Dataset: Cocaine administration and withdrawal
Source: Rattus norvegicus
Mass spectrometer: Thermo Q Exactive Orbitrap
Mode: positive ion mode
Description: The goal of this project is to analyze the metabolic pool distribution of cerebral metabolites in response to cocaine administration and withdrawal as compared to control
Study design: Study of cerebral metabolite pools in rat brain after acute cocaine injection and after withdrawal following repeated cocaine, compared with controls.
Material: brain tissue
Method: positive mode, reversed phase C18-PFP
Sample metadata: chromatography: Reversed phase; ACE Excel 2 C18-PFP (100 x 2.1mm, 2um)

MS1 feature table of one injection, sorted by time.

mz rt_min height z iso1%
587.1 0.55 2.8e4 - -
467.7 0.55 2.7e4 - -
470.8 0.55 2.6e4 - -
580.2 0.55 2.6e4 - -
194.8 0.56 1.3e5 - -
161.1 0.56 5.2e4 - -
444.4 0.56 4.4e4 - -
418.3 0.56 3.7e4 - -
253.1 0.56 3.3e4 - -
362.6 0.56 2.6e4 - -
248.8 0.57 8.9e4 - -
184.3 0.57 7.3e4 - -
235.9 0.57 5.7e4 - -
416.8 0.57 4.4e4 - -
401.5 0.57 4.2e4 - -
231.0 0.57 3.5e4 - -
474.8 0.57 3.2e4 - -
559.8 0.57 3.1e4 - -
318.7 0.57 3.1e4 - -
262.0 0.57 3.0e4 - -
286.7 0.57 3.0e4 - -
549.4 0.57 2.9e4 - -
608.0 0.57 2.7e4 - -
348.9 0.57 2.7e4 - -
641.6 0.57 2.6e4 - -
265.2 0.57 1.2e5 1 24
260.8 0.57 5.8e4 - -
86.3 0.57 4.1e4 - -
432.5 0.57 3.5e4 - -
254.8 0.57 3.2e4 - -
414.1 0.57 3.0e4 - -
140.0 0.57 2.9e4 - -
486.0 0.57 2.8e4 - -
498.8 0.57 2.6e4 - -
301.1 0.58 7.1e4 - -
466.0 0.58 3.0e4 - -
317.0 0.58 2.8e4 - -
303.0 0.58 2.7e4 - -
437.1 0.58 2.7e4 - -
657.0 0.58 2.7e4 - -
